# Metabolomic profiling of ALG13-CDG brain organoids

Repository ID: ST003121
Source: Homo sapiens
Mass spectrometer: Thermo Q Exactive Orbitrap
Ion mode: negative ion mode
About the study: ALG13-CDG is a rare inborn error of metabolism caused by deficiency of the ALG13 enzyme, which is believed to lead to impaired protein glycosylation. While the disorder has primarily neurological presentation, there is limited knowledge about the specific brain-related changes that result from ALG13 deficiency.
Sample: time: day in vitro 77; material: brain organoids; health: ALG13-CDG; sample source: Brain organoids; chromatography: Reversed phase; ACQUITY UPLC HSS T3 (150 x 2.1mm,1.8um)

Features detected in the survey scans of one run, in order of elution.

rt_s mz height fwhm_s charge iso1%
1452 358.223 7.8e5 15 - -
1452 269.088 1.6e7 52 1 9
1452 268.192 2.0e6 12 1 16
1452 270.207 1.1e6 10 1 18
1452 337.285 1.0e6 51 1 24
1453 73.030 1.2e7 3 - -
1453 298.202 5.9e6 13 1 17
1455 87.045 1.9e7 4 - -
1455 302.197 2.0e6 9 1 20
1456 74.033 1.8e6 3 - -
1456 226.178 6.0e5 12 - -
1457 308.147 1.6e7 34 1 15
1457 270.171 4.5e6 23 1 17
1457 455.312 2.3e6 18 1 28
1457 297.181 1.6e6 13 1 23
1457 441.333 8.2e5 10 1 27
1457 491.274 7.9e5 7 - -
1457 439.281 6.3e5 11 - -
1457 418.263 5.8e5 11 - -
1458 100.934 9.1e6 234 - -
1458 227.142 4.2e6 4 - -
1458 469.292 3.5e6 13 1 29
1458 131.944 2.7e6 236 - -
1458 385.270 2.1e6 25 - -
1458 495.344 1.2e6 13 1 30
1458 346.103 6.6e5 17 - -
1458 264.118 6.2e5 15 - -
1458 436.219 1.5e7 16 1 16
1458 469.329 2.2e6 14 1 29
1458 497.360 1.2e6 11 - -
1458 128.950 1.1e6 236 - -
1458 566.455 9.7e5 26 1 37
1458 450.235 5.8e5 22 - -
1459 322.132 1.6e6 22 - -
1459 132.943 6.4e5 65 - -
1459 386.254 6.4e5 22 - -
1460 128.108 6.6e6 14 - -
1460 182.155 3.9e6 15 - -
1460 525.355 2.3e6 18 1 34
1460 262.121 2.0e6 15 1 15
1460 284.103 7.0e5 15 - -
1460 249.032 5.8e5 5 - -
1460 326.069 3.1e6 10 1 10
1460 226.154 1.9e6 15 1 24
1460 294.132 1.3e6 35 1 20
1460 541.350 8.7e5 21 1 25
1460 77.674 6.0e5 10 - -
1461 724.412 3.5e6 14 1 41
1461 226.152 2.8e6 16 1 16
1461 324.121 2.5e6 15 1 17
1461 467.313 2.3e6 21 - -
1461 226.180 1.7e6 9 - -
1461 226.135 1.6e6 10 - -
1461 510.392 1.2e6 14 1 30
1461 476.283 1.0e7 13 1 15
1461 228.149 7.2e6 15 1 8
1461 210.143 1.2e6 15 - -
1461 493.328 9.5e5 9 - -
1461 211.156 6.2e5 3 - -
1462 119.035 5.0e6 11 - -
1462 126.129 2.6e6 9 - -
1462 87.009 2.5e6 5 - -
1462 284.150 1.0e6 11 - -
1462 226.234 1.0e6 4 - -
1462 226.160 1.0e6 9 - -
1462 380.078 5.8e5 14 - -
1462 116.921 4.0e6 2 - -
1462 226.109 1.8e6 11 - -
1462 468.316 6.3e5 19 - -
1463 226.151 6.5e6 15 1 15
1463 226.055 1.4e6 3 1 15
1463 226.157 1.4e6 12 - -
1464 226.139 9.9e6 10 - -
1464 240.160 9.7e6 7 - -
1464 521.324 7.7e5 15 - -
1464 973.540 6.0e5 10 1 47
1464 246.126 1.1e6 17 - -
1465 210.144 3.5e6 6 - -
1465 226.156 1.6e6 7 - -
1465 210.141 9.3e5 5 - -
1465 258.171 1.8e6 13 1 18
1465 229.152 1.2e6 14 - -
1465 226.234 1.0e6 6 - -
1465 225.684 6.9e5 9 2 38
1466 226.182 1.1e6 10 - -
1466 453.280 9.6e5 6 - -
1466 421.307 7.3e5 14 1 34
1466 129.111 6.2e5 11 - -
1466 628.283 5.9e5 17 1 44
1466 126.129 2.5e6 8 - -
1466 226.608 6.1e5 7 - -
1467 130.944 1.8e7 3 1 2
1467 210.155 3.7e6 15 1 12
1467 147.030 6.9e5 10 - -
1468 226.140 8.4e6 11 - -
1468 258.134 4.6e6 12 1 12
1468 226.180 1.4e6 6 - -
1468 286.166 1.3e6 49 - -
1469 141.092 5.7e6 10 - -
1469 210.118 6.0e5 13 - -
1469 468.308 5.7e5 12 - -
1469 210.145 4.0e6 16 - -
1469 439.318 5.9e5 27 - -
1470 240.160 1.0e7 4 - -
1470 124.040 9.7e5 5 - -
1470 210.182 5.6e5 7 - -
1472 200.129 3.7e6 14 1 13
1472 211.147 1.9e6 7 - -
1472 124.040 8.6e5 12 - -
1473 292.152 1.1e6 15 - -
1473 390.150 1.1e6 40 - -
1473 437.223 1.1e6 6 - -
1473 526.166 7.8e5 10 - -
1475 338.269 5.7e5 14 - -
1476 119.035 4.9e6 313 - -
1477 284.259 1.9e7 17 1 19
1477 539.334 7.1e5 34 - -
1479 274.202 6.7e5 40 - -
1479 160.106 6.3e5 149 - -
1479 328.176 6.0e5 76 - -
1480 574.387 8.6e5 11 1 33
1480 347.233 7.8e5 14 - -
1481 471.308 8.7e5 13 1 26
1481 340.285 5.7e5 18 - -
1481 251.176 2.1e6 14 - -
1481 244.155 2.0e6 15 1 14
1481 210.145 1.3e6 20 - -
1482 142.124 5.2e6 13 - -
1482 226.140 1.4e6 5 - -
1482 209.166 7.2e5 76 - -
1482 191.108 7.6e5 14 - -
1483 312.127 2.2e6 11 1 15
1484 342.228 9.6e6 14 1 18
1484 509.360 4.3e6 12 1 30
1484 227.129 1.6e7 13 1 14
1484 116.929 1.2e7 24 - -
1484 87.009 5.2e6 324 - -
1484 282.171 2.5e6 17 - -
1484 183.139 1.4e6 12 - -
1484 310.166 1.4e6 17 1 23
1484 240.124 1.1e6 24 - -
1484 266.140 7.0e5 46 - -
1485 454.282 7.2e5 11 1 39
1486 166.124 1.0e6 12 - -
1486 330.192 6.1e5 34 - -
1486 140.145 5.7e5 11 - -
1487 184.134 5.3e6 13 1 11
1487 511.340 2.1e6 21 1 31
1487 456.297 5.7e5 15 - -
1488 229.144 1.0e7 13 1 13
1488 147.030 6.3e5 188 - -
1489 344.207 2.9e6 19 1 18
1489 511.396 7.7e5 10 - -
1490 343.259 1.2e7 14 1 20
1490 283.239 2.4e6 15 - -
1490 116.929 1.1e7 14 - -
1490 199.134 9.8e5 20 - -
1491 510.392 2.0e6 12 - -
1491 319.215 1.0e6 14 1 17
1492 130.944 1.8e7 4 - -
1492 238.108 8.4e5 11 - -
1492 197.118 6.3e5 39 - -
1492 311.197 1.9e7 11 1 17
1492 242.176 6.1e6 14 1 14
1492 238.145 2.0e6 20 1 14
1492 138.093 6.3e5 13 - -
1493 243.171 2.0e6 14 1 17
1493 157.087 1.4e6 277 - -
1494 523.340 1.3e6 51 1 30
1494 289.165 8.6e5 29 - -
1494 411.123 6.3e5 10 - -
1494 483.308 5.6e5 17 - -
1494 296.150 7.8e5 20 - -
1495 142.087 6.5e5 124 - -
1496 312.181 3.5e6 21 1 17
1496 342.191 6.9e5 61 - -
1496 357.210 6.2e5 16 - -
1496 159.103 6.0e6 277 - -
1496 226.139 1.1e6 9 - -
1497 236.096 1.0e6 9 - -
1497 356.207 2.8e6 24 - -
1497 259.118 5.7e5 10 - -
1498 144.103 6.5e5 208 - -
1498 213.150 1.2e6 14 - -
1500 227.176 3.3e6 29 1 13
1501 228.160 1.4e7 24 1 13
1501 298.166 1.0e6 41 - -
1503 130.944 1.9e7 13 - -
1503 268.155 5.3e6 12 1 12
1503 116.921 4.8e6 54 - -
1503 132.924 4.8e6 64 - -
1503 272.187 2.2e6 65 1 15
1504 507.345 1.8e6 52 1 35
1504 347.233 1.3e6 13 1 24
1504 574.387 7.4e5 10 - -
1505 226.139 6.8e5 24 - -
1505 256.155 1.0e7 13 1 15
1507 223.095 3.9e6 14 1 11
1507 354.191 2.1e6 11 1 20
1507 155.002 1.5e6 147 - -
